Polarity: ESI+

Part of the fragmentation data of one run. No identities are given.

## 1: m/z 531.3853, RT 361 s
Masse 531.3849, Int. 999
Masse 529.3484, Int. 61
Masse 123.1191, Int. 18
Masse 201.1284, Int. 18
Masse 177.1252, Int. 18

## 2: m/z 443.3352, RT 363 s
Masse 443.3343, Int. 999
Masse 165.0914, Int. 164
Masse 342.1127, Int. 75
Masse 344.1263, Int. 72
Masse 374.1003, Int. 34
Masse 121.1040, Int. 31
Masse 378.1104, Int. 30
Masse 345.1266, Int. 28
Masse 346.1093, Int. 27
Masse 309.0917, Int. 26
Masse 184.9511, Int. 24
Masse 241.2006, Int. 22
Masse 149.1356, Int. 21
Masse 149.0949, Int. 20
Masse 376.1001, Int. 20
Masse 347.1357, Int. 19
Masse 379.1756, Int. 18
Masse 202.8933, Int. 18

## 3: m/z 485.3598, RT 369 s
Masse 485.3604, Int. 999
Masse 321.2758, Int. 154
Masse 483.3459, Int. 75
Masse 319.2618, Int. 47
Masse 483.3045, Int. 44
Masse 313.2812, Int. 28
Masse 187.0412, Int. 27
Masse 466.3482, Int. 27
Masse 322.2715, Int. 25
Masse 81.0709, Int. 25

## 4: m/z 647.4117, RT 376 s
Masse 471.3811, Int. 999
Masse 472.3839, Int. 338
Masse 647.4102, Int. 150
Masse 644.0006, Int. 69
Masse 473.3863, Int. 45
Masse 630.3867, Int. 44
Masse 199.0225, Int. 43
Masse 207.0044, Int. 41

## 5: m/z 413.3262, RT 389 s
Masse 413.3233, Int. 999
Masse 151.0750, Int. 114
Masse 191.1049, Int. 67
Masse 177.0900, Int. 55
Masse 205.1233, Int. 45
Masse 105.0672, Int. 21
Masse 215.1809, Int. 17
Masse 159.1160, Int. 16

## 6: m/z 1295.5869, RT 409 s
Masse 659.2852, Int. 999
Masse 660.2921, Int. 352
Masse 661.2928, Int. 134
Masse 662.2932, Int. 54

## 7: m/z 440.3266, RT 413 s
Masse 440.3264, Int. 999
Masse 158.0340, Int. 241
Masse 305.2801, Int. 93
Masse 159.0389, Int. 33
Masse 199.0710, Int. 27
Masse 306.2857, Int. 24
Masse 401.3004, Int. 19
Masse 315.1630, Int. 16
Masse 165.0921, Int. 11
Masse 160.0478, Int. 11
Masse 333.1736, Int. 11

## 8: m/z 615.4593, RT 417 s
Masse 615.4595, Int. 999
Masse 613.4420, Int. 404
Masse 597.4528, Int. 97
Masse 612.4382, Int. 77
Masse 235.1311, Int. 51
Masse 319.2251, Int. 40
Masse 598.4574, Int. 31
Masse 336.2281, Int. 29
Masse 140.0665, Int. 27
Masse 279.2295, Int. 27
Masse 575.3228, Int. 24
Masse 217.0333, Int. 22
Masse 540.0104, Int. 22
Masse 89.0600, Int. 22
Masse 599.4552, Int. 22
Masse 333.1953, Int. 20
Masse 335.2116, Int. 20
Masse 277.2145, Int. 20

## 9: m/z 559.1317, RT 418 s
Masse 559.1317, Int. 999
Masse 557.4546, Int. 125
Masse 357.0681, Int. 60
Masse 223.0626, Int. 33
Masse 225.0584, Int. 32
Masse 557.3837, Int. 31
Masse 281.1778, Int. 30
Masse 283.0534, Int. 21
Masse 356.0748, Int. 20
Masse 161.1348, Int. 18
Masse 303.2267, Int. 17
Masse 131.0874, Int. 17
Masse 301.2196, Int. 16
Masse 243.2091, Int. 16
Masse 226.0635, Int. 16
Masse 105.0713, Int. 15
Masse 201.1630, Int. 15
Masse 107.0862, Int. 15

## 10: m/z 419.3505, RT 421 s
Masse 137.0590, Int. 999
Masse 177.0920, Int. 520
Masse 191.1054, Int. 411
Masse 163.0756, Int. 232
Masse 138.0637, Int. 105
Masse 178.0961, Int. 80
Masse 401.3375, Int. 71
Masse 321.1442, Int. 65
Masse 149.0958, Int. 57
Masse 400.3272, Int. 49
Masse 153.0531, Int. 45
Masse 145.1025, Int. 45
Masse 355.1923, Int. 42
Masse 149.0623, Int. 40
Masse 185.0099, Int. 40

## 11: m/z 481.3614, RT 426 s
Masse 308.2950, Int. 999
Masse 481.3595, Int. 960
Masse 309.2963, Int. 118
Masse 227.1002, Int. 92
Masse 310.3015, Int. 55
Masse 403.0813, Int. 53
Masse 164.0797, Int. 48
Masse 313.2728, Int. 42

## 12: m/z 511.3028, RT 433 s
Masse 511.3026, Int. 999
Masse 256.2627, Int. 130
Masse 228.2281, Int. 55
Masse 184.8892, Int. 52
Masse 283.2655, Int. 52
Masse 115.9645, Int. 51
Masse 133.1013, Int. 49

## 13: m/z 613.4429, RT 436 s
Masse 613.4391, Int. 999
Masse 611.4272, Int. 465
Masse 599.4597, Int. 173
Masse 121.1018, Int. 171
Masse 610.4171, Int. 122
Masse 335.2174, Int. 120
Masse 611.3743, Int. 116
Masse 597.4604, Int. 112
Masse 317.2089, Int. 93
Masse 610.3563, Int. 88
Masse 177.1302, Int. 87
Masse 163.1129, Int. 84
Masse 311.2889, Int. 73
Masse 595.4490, Int. 72
Masse 337.2322, Int. 70
Masse 187.1458, Int. 67
Masse 195.1009, Int. 67
Masse 319.2202, Int. 66

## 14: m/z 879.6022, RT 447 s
Masse 879.6011, Int. 999
Masse 877.5891, Int. 40
Masse 133.1033, Int. 31
Masse 279.2310, Int. 29
Masse 694.4738, Int. 29

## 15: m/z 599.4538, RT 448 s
Masse 597.4462, Int. 999
Masse 596.4388, Int. 760
Masse 599.4512, Int. 489
Masse 318.2101, Int. 185
Masse 316.1999, Int. 180
Masse 317.2021, Int. 104
Masse 560.4789, Int. 93
Masse 217.1224, Int. 87
Masse 311.2895, Int. 83
Masse 579.4320, Int. 75
Masse 279.2298, Int. 67
Masse 147.1171, Int. 66
Masse 301.2120, Int. 66
Masse 543.4773, Int. 66
Masse 565.4377, Int. 60
Masse 245.2216, Int. 60
Masse 341.3010, Int. 53
Masse 110.1048, Int. 51

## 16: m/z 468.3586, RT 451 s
Masse 468.3580, Int. 999
Masse 186.0634, Int. 122
Masse 305.2853, Int. 105
Masse 326.2844, Int. 45
Masse 155.0073, Int. 42
Masse 187.0719, Int. 40
Masse 329.1752, Int. 40
Masse 466.5414, Int. 38
Masse 116.0737, Int. 35
Masse 147.1146, Int. 32

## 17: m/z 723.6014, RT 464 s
Masse 685.4357, Int. 999
Masse 723.6002, Int. 714
Masse 686.4409, Int. 348
Masse 607.3962, Int. 68
Masse 687.4412, Int. 65
Masse 495.2677, Int. 47
Masse 663.4531, Int. 47
Masse 552.3412, Int. 45

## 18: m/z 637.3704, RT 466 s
Masse 637.3708, Int. 999
Masse 635.1487, Int. 489
Masse 634.1505, Int. 330
Masse 525.4669, Int. 214
Masse 311.2944, Int. 210
Masse 283.2625, Int. 179
Masse 279.2356, Int. 145
Masse 515.4834, Int. 135
Masse 359.2191, Int. 122
Masse 635.4302, Int. 115
Masse 635.4738, Int. 112
Masse 462.3634, Int. 109
Masse 121.0997, Int. 94
Masse 526.4702, Int. 90
Masse 284.2688, Int. 87
Masse 635.3695, Int. 85
Masse 634.4020, Int. 82
Masse 116.9910, Int. 81

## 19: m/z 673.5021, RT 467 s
Masse 673.4995, Int. 999
Masse 671.4832, Int. 801
Masse 639.4532, Int. 137
Masse 631.3856, Int. 123
Masse 640.4620, Int. 103
Masse 633.3925, Int. 91
Masse 279.2282, Int. 84
Masse 355.2693, Int. 81
Masse 357.2760, Int. 68
Masse 632.3837, Int. 62
Masse 657.4974, Int. 56
Masse 185.0069, Int. 55
Masse 629.3809, Int. 53
Masse 641.4189, Int. 52
Masse 635.4341, Int. 51
Masse 670.4808, Int. 51
Masse 335.1536, Int. 50
Masse 346.1748, Int. 42

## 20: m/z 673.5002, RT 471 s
Masse 673.5002, Int. 999
Masse 671.4834, Int. 459
Masse 639.4535, Int. 119
Masse 657.5042, Int. 64
Masse 355.2602, Int. 58
Masse 631.3814, Int. 53
Masse 357.2800, Int. 53
Masse 641.4125, Int. 51
Masse 633.3788, Int. 48
Masse 629.3685, Int. 46
Masse 393.2671, Int. 44
Masse 213.0420, Int. 43
Masse 670.4721, Int. 39
Masse 305.2445, Int. 34
Masse 95.0863, Int. 34
Masse 634.3888, Int. 33
Masse 394.2667, Int. 32
Masse 640.4559, Int. 32

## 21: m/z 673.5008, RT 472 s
Masse 673.4982, Int. 999
Masse 671.4854, Int. 466
Masse 639.4531, Int. 165
Masse 338.3440, Int. 161
Masse 355.2608, Int. 89
Masse 631.3866, Int. 83
Masse 309.2561, Int. 75
Masse 670.4841, Int. 67
Masse 357.2833, Int. 60
Masse 633.3802, Int. 58
Masse 640.4614, Int. 51
Masse 632.3926, Int. 45
Masse 655.4937, Int. 41
Masse 321.3181, Int. 40
Masse 339.3436, Int. 36
Masse 335.1490, Int. 33
Masse 358.2832, Int. 33
Masse 637.4377, Int. 30

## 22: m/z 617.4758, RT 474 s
Masse 617.4753, Int. 999
Masse 540.0074, Int. 700
Masse 477.9901, Int. 246
Masse 558.0168, Int. 245
Masse 337.2353, Int. 243
Masse 393.9695, Int. 145
Masse 475.9939, Int. 144
Masse 615.4589, Int. 127
Masse 455.9866, Int. 115
Masse 339.2495, Int. 104
Masse 413.9786, Int. 100
Masse 415.9743, Int. 83
Masse 331.9540, Int. 75
Masse 351.9594, Int. 63
Masse 457.9837, Int. 51
Masse 338.2383, Int. 40
Masse 615.5797, Int. 39
Masse 289.9434, Int. 36

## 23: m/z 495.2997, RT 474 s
Masse 495.2989, Int. 999
Masse 219.1748, Int. 61
Masse 137.1362, Int. 28
Masse 98.9866, Int. 26
Masse 153.0020, Int. 23
Masse 493.3188, Int. 21
Masse 94.0754, Int. 19

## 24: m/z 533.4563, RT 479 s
Masse 282.2800, Int. 999
Masse 299.3060, Int. 190
Masse 281.2958, Int. 176
Masse 283.2808, Int. 74

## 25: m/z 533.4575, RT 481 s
Masse 282.2802, Int. 999
Masse 299.3062, Int. 165
Masse 281.2942, Int. 115
Masse 283.2822, Int. 68

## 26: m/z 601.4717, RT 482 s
Masse 599.4646, Int. 999
Masse 601.4669, Int. 343
Masse 598.4541, Int. 319

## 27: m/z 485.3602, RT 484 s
Masse 485.3647, Int. 999
Masse 483.3731, Int. 168
Masse 123.0430, Int. 59
Masse 326.2854, Int. 49
Masse 313.2763, Int. 49
Masse 482.2698, Int. 49

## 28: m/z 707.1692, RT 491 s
Masse 707.1674, Int. 999
Masse 357.0694, Int. 76
Masse 355.0657, Int. 40
Masse 356.0727, Int. 34
Masse 223.0639, Int. 33
Masse 705.5134, Int. 29
Masse 225.0475, Int. 21
Masse 285.0097, Int. 21
Masse 431.0888, Int. 19
Masse 281.0497, Int. 18
Masse 358.0681, Int. 17
Masse 301.0618, Int. 16
Masse 361.0329, Int. 16
Masse 282.0511, Int. 15
Masse 224.0631, Int. 14
Masse 341.0185, Int. 14
Masse 299.0638, Int. 13
Masse 371.0966, Int. 13

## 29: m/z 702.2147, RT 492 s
Masse 355.0707, Int. 999
Masse 223.0643, Int. 422
Masse 356.0714, Int. 357
Masse 429.0870, Int. 279
Masse 281.0515, Int. 256
Masse 359.0287, Int. 254
Masse 299.0635, Int. 246
Masse 371.1007, Int. 240
Masse 285.0108, Int. 227
Masse 357.0685, Int. 207
Masse 341.0175, Int. 203
Masse 267.0007, Int. 150
Masse 430.0911, Int. 123
Masse 73.0469, Int. 115
Masse 225.0472, Int. 114
Masse 431.0879, Int. 104
Masse 360.0277, Int. 102
Masse 300.0605, Int. 98

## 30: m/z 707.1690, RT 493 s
Masse 707.1678, Int. 999
Masse 357.0677, Int. 62
Masse 355.0694, Int. 40
Masse 223.0654, Int. 32
Masse 343.0135, Int. 20
Masse 341.0161, Int. 19
Masse 356.0755, Int. 18
Masse 358.0657, Int. 18
Masse 225.0558, Int. 18
Masse 705.5045, Int. 17
Masse 286.0117, Int. 16
Masse 224.0620, Int. 16
Masse 704.5387, Int. 16
Masse 373.0955, Int. 15
Masse 285.0123, Int. 15
Masse 301.0566, Int. 15
Masse 73.0487, Int. 14
Masse 643.4243, Int. 14

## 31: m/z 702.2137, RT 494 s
Masse 355.0706, Int. 999
Masse 356.0702, Int. 475
Masse 223.0621, Int. 460
Masse 341.0198, Int. 405
Masse 359.0251, Int. 283
Masse 299.0631, Int. 273
Masse 281.0523, Int. 250
Masse 357.0692, Int. 220
Masse 371.1013, Int. 210
Masse 266.9986, Int. 207
Masse 285.0081, Int. 205
Masse 429.0867, Int. 205
Masse 360.0308, Int. 176
Masse 225.0416, Int. 165
Masse 282.0512, Int. 159
Masse 73.0471, Int. 144
Masse 149.0424, Int. 115
Masse 224.0652, Int. 115

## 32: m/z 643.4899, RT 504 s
Masse 643.4921, Int. 999
Masse 641.4757, Int. 149
Masse 604.4437, Int. 136
Masse 603.4291, Int. 123
Masse 324.2046, Int. 95
Masse 640.4467, Int. 80
Masse 605.4382, Int. 69
Masse 267.1338, Int. 57
Masse 361.2338, Int. 56
Masse 640.9467, Int. 56
Masse 641.4085, Int. 52
Masse 365.2643, Int. 51
Masse 641.9440, Int. 45
Masse 325.2054, Int. 41
Masse 86.0981, Int. 40
Masse 606.4448, Int. 37
Masse 602.4503, Int. 36
Masse 627.5157, Int. 34

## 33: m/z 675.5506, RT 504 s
Masse 357.2791, Int. 999
Masse 358.2841, Int. 241
Masse 673.5030, Int. 149
Masse 265.2516, Int. 77
Masse 283.2663, Int. 64
Masse 339.2683, Int. 51
Masse 221.1534, Int. 47
Masse 215.1801, Int. 44
Masse 275.2008, Int. 43
Masse 261.1853, Int. 42
Masse 149.1322, Int. 41

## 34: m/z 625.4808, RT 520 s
Masse 622.0284, Int. 999
Masse 623.0315, Int. 261
Masse 540.0060, Int. 143
Masse 477.9896, Int. 48
Masse 558.0164, Int. 45

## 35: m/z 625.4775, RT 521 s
Masse 622.0288, Int. 999
Masse 623.0322, Int. 261
Masse 540.0058, Int. 129
Masse 477.9891, Int. 51

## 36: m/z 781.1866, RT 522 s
Masse 781.1885, Int. 999
Masse 355.0696, Int. 105
Masse 356.0711, Int. 90
Masse 357.0688, Int. 80
Masse 223.0645, Int. 69
Masse 371.1006, Int. 49
Masse 358.0671, Int. 43
Masse 341.0190, Int. 39
Masse 373.0990, Int. 36
Masse 361.0268, Int. 33
Masse 299.0615, Int. 32
Masse 281.0513, Int. 30
Masse 266.9970, Int. 29
Masse 430.0894, Int. 28
Masse 431.0834, Int. 28
Masse 360.0295, Int. 26
Masse 224.0679, Int. 25
Masse 343.0146, Int. 24

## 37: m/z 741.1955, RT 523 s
Masse 281.0513, Int. 999
Masse 299.0623, Int. 907
Masse 149.0453, Int. 482
Masse 359.0286, Int. 410
Masse 341.0172, Int. 409
Masse 415.0372, Int. 396
Masse 147.0659, Int. 354
Masse 221.0838, Int. 321
Masse 239.0945, Int. 305
Masse 355.0705, Int. 291
Masse 282.0522, Int. 265
Masse 300.0622, Int. 259
Masse 225.0432, Int. 217
Masse 326.9631, Int. 195
Masse 344.9753, Int. 188
Masse 429.0889, Int. 182
Masse 207.0316, Int. 170
Masse 342.0179, Int. 160

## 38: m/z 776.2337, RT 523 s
Masse 355.0707, Int. 999
Masse 223.0645, Int. 386
Masse 356.0716, Int. 366
Masse 281.0520, Int. 295
Masse 371.1005, Int. 286
Masse 299.0632, Int. 280
Masse 429.0877, Int. 262
Masse 341.0190, Int. 243
Masse 357.0699, Int. 241
Masse 359.0285, Int. 235
Masse 266.9987, Int. 171
Masse 285.0091, Int. 138
Masse 297.0821, Int. 116
Masse 372.1025, Int. 108
Masse 360.0267, Int. 102
Masse 430.0907, Int. 100
Masse 300.0643, Int. 96
Masse 282.0521, Int. 92

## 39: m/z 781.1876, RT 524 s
Masse 781.1873, Int. 999
Masse 355.0716, Int. 141
Masse 356.0705, Int. 97
Masse 357.0706, Int. 84
Masse 223.0643, Int. 58
Masse 358.0666, Int. 50
Masse 281.0537, Int. 46
Masse 371.1009, Int. 45
Masse 299.0645, Int. 44
Masse 342.0192, Int. 43
Masse 359.0300, Int. 38
Masse 430.0890, Int. 37
Masse 301.0596, Int. 35
Masse 266.9989, Int. 34
Masse 373.0982, Int. 33
Masse 361.0252, Int. 33
Masse 224.0663, Int. 33
Masse 343.0159, Int. 32

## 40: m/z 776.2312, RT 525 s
Masse 355.0703, Int. 999
Masse 356.0703, Int. 342
Masse 299.0617, Int. 313
Masse 371.1013, Int. 309
Masse 223.0653, Int. 308
Masse 429.0908, Int. 258
Masse 341.0176, Int. 251
Masse 357.0694, Int. 233
Masse 359.0293, Int. 195
Masse 281.0508, Int. 190
Masse 267.0005, Int. 187
Masse 285.0094, Int. 187
Masse 297.0811, Int. 122
Masse 372.1006, Int. 110
Masse 300.0629, Int. 97
Masse 430.0897, Int. 89
Masse 149.0450, Int. 86
Masse 282.0515, Int. 86

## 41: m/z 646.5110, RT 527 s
Masse 646.5083, Int. 999
Masse 643.5049, Int. 446
Masse 365.2680, Int. 231
Masse 644.5023, Int. 130
Masse 337.2374, Int. 129
Masse 421.2630, Int. 129
Masse 366.2672, Int. 87
Masse 339.2556, Int. 75
Masse 363.2506, Int. 66
Masse 148.0061, Int. 60
Masse 128.0258, Int. 56
Masse 562.4484, Int. 54
Masse 369.2698, Int. 53
Masse 367.2931, Int. 53
Masse 644.0126, Int. 51
Masse 109.1068, Int. 48
Masse 643.5962, Int. 48
Masse 385.1997, Int. 46

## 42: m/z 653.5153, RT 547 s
Masse 355.2619, Int. 999
Masse 309.2586, Int. 522
Masse 337.2537, Int. 382
Masse 356.2668, Int. 307
Masse 145.1021, Int. 161
Masse 310.2657, Int. 158
Masse 241.1609, Int. 109
Masse 338.2513, Int. 106
Masse 357.2770, Int. 104
Masse 245.1497, Int. 104
Masse 149.1304, Int. 92
Masse 615.3945, Int. 88
Masse 651.5500, Int. 87
Masse 227.1420, Int. 86
Masse 125.0950, Int. 79
Masse 199.1516, Int. 78
Masse 187.0040, Int. 73
Masse 213.1666, Int. 68

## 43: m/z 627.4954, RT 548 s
Masse 624.0341, Int. 999
Masse 627.4965, Int. 245
Masse 625.4785, Int. 198
Masse 625.0375, Int. 172
Masse 542.0099, Int. 108
Masse 625.4327, Int. 52
Masse 623.0344, Int. 50

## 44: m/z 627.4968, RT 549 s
Masse 624.0344, Int. 999
Masse 625.0355, Int. 212
Masse 627.4914, Int. 205
Masse 625.4823, Int. 137
Masse 542.0104, Int. 60
Masse 560.0236, Int. 42
Masse 479.9961, Int. 41

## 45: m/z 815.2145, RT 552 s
Masse 355.0700, Int. 999
Masse 299.0626, Int. 469
Masse 281.0517, Int. 434
Masse 356.0712, Int. 373
Masse 221.0851, Int. 314
Masse 239.0953, Int. 241
Masse 357.0688, Int. 209
Masse 149.0445, Int. 188
Masse 147.0651, Int. 170
Masse 415.0368, Int. 170
Masse 285.0088, Int. 165
Masse 266.9991, Int. 156
Masse 341.0194, Int. 153
Masse 359.0308, Int. 149
Masse 225.0426, Int. 124
Masse 282.0512, Int. 103
Masse 207.0322, Int. 93
Masse 167.0538, Int. 90

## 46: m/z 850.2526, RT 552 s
Masse 355.0699, Int. 999
Masse 371.1003, Int. 402
Masse 356.0707, Int. 356
Masse 223.0640, Int. 260
Masse 429.0894, Int. 254
Masse 359.0284, Int. 227
Masse 281.0508, Int. 222
Masse 299.0620, Int. 218
Masse 357.0688, Int. 195
Masse 341.0184, Int. 185
Masse 372.1020, Int. 150
Masse 285.0102, Int. 136
Masse 445.1198, Int. 129
Masse 266.9991, Int. 122
Masse 297.0830, Int. 100
Masse 373.1002, Int. 96
Masse 430.0887, Int. 88
Masse 431.0888, Int. 80

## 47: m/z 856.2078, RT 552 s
Masse 856.2063, Int. 999
Masse 355.0700, Int. 260
Masse 356.0716, Int. 244
Masse 357.0673, Int. 235
Masse 223.0644, Int. 91
Masse 373.0979, Int. 83
Masse 343.0170, Int. 83
Masse 281.0506, Int. 78
Masse 358.0685, Int. 73
Masse 432.0890, Int. 65
Masse 342.0161, Int. 64
Masse 372.0995, Int. 63
Masse 431.0863, Int. 59
Masse 374.0985, Int. 58
Masse 299.0622, Int. 54
Masse 300.0619, Int. 51
Masse 287.0059, Int. 50
Masse 360.0320, Int. 45

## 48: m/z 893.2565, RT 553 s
Masse 355.0709, Int. 999
Masse 356.0716, Int. 390
Masse 281.0527, Int. 238
Masse 359.0280, Int. 237
Masse 341.0202, Int. 211
Masse 299.0637, Int. 205
Masse 371.1023, Int. 163
Masse 221.0842, Int. 154
Masse 429.0895, Int. 149
Masse 223.0654, Int. 120
Masse 415.0336, Int. 112
Masse 357.0684, Int. 105
Masse 372.0993, Int. 105
Masse 445.1202, Int. 96
Masse 239.0979, Int. 92
Masse 430.0914, Int. 92
Masse 266.9985, Int. 91
Masse 431.0865, Int. 89

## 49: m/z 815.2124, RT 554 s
Masse 355.0716, Int. 999
Masse 221.0850, Int. 611
Masse 299.0613, Int. 558
Masse 281.0515, Int. 375
Masse 356.0706, Int. 327
Masse 149.0462, Int. 326
Masse 285.0105, Int. 306
Masse 359.0294, Int. 273
Masse 341.0201, Int. 262
Masse 357.0693, Int. 249
Masse 239.0955, Int. 240
Masse 415.0333, Int. 226
Masse 300.0606, Int. 187
Masse 147.0658, Int. 185
Masse 267.0003, Int. 184
Masse 282.0524, Int. 172
Masse 225.0434, Int. 150
Masse 73.0475, Int. 112

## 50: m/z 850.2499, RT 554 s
Masse 355.0704, Int. 999
Masse 371.1016, Int. 397
Masse 356.0721, Int. 370
Masse 341.0190, Int. 276
Masse 299.0630, Int. 266
Masse 429.0879, Int. 264
Masse 223.0616, Int. 223
Masse 281.0516, Int. 219
Masse 359.0319, Int. 164
Masse 357.0666, Int. 135
Masse 285.0099, Int. 123
Masse 372.1010, Int. 114
Masse 342.0161, Int. 104
Masse 430.0881, Int. 91
Masse 147.0654, Int. 86
Masse 300.0588, Int. 85
Masse 360.0318, Int. 75
Masse 297.0799, Int. 75

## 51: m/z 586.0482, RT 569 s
Masse 558.0168, Int. 999
Masse 586.0480, Int. 467
Masse 559.0130, Int. 152
Masse 475.9947, Int. 113
Masse 455.9850, Int. 91
Masse 393.9716, Int. 91
Masse 474.3151, Int. 87
Masse 413.9768, Int. 58
Masse 560.0225, Int. 54
Masse 310.3088, Int. 43
Masse 308.2975, Int. 42
Masse 235.1285, Int. 41

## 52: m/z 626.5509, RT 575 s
Masse 623.0321, Int. 999
Masse 624.0333, Int. 362
Masse 541.0107, Int. 112
Masse 559.0219, Int. 44

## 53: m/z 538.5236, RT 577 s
Masse 264.2690, Int. 999
Masse 282.2794, Int. 653
Masse 265.2724, Int. 199
Masse 283.2833, Int. 168
Masse 252.2691, Int. 119
Masse 299.3047, Int. 97
Masse 281.2950, Int. 88
Masse 536.6135, Int. 51

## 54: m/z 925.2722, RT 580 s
Masse 355.0699, Int. 999
Masse 922.0076, Int. 503
Masse 356.0722, Int. 319
Masse 371.1003, Int. 318
Masse 359.0287, Int. 299
Masse 357.0680, Int. 272
Masse 429.0908, Int. 265
Masse 281.0508, Int. 207
Masse 299.0616, Int. 194
Masse 341.0178, Int. 163
Masse 445.1200, Int. 162
Masse 923.0171, Int. 145
Masse 223.0613, Int. 141
Masse 372.1040, Int. 137
Masse 430.0929, Int. 137
Masse 431.0887, Int. 115
Masse 297.0800, Int. 107
Masse 300.0654, Int. 105

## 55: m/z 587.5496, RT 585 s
Masse 587.5479, Int. 999
Masse 558.0146, Int. 213
Masse 585.4493, Int. 137
Masse 586.0490, Int. 66
Masse 475.9914, Int. 34
Masse 559.0136, Int. 21
Masse 455.9912, Int. 20
Masse 585.0648, Int. 17
Masse 264.2664, Int. 11
Masse 494.0071, Int. 11
Masse 115.9662, Int. 11
Masse 393.9719, Int. 10
Masse 585.3408, Int. 9

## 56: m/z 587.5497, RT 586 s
Masse 587.5496, Int. 999
Masse 558.0140, Int. 193
Masse 586.0477, Int. 73
Masse 475.9928, Int. 54
Masse 585.4512, Int. 45
Masse 559.0151, Int. 32
Masse 413.9744, Int. 18
Masse 393.9711, Int. 17
Masse 455.9831, Int. 13
Masse 411.9732, Int. 10
Masse 283.2627, Int. 10
Masse 125.9918, Int. 9
Masse 585.0620, Int. 9
Masse 476.9977, Int. 9
Masse 224.1017, Int. 9
Masse 119.0881, Int. 8
Masse 123.0405, Int. 8
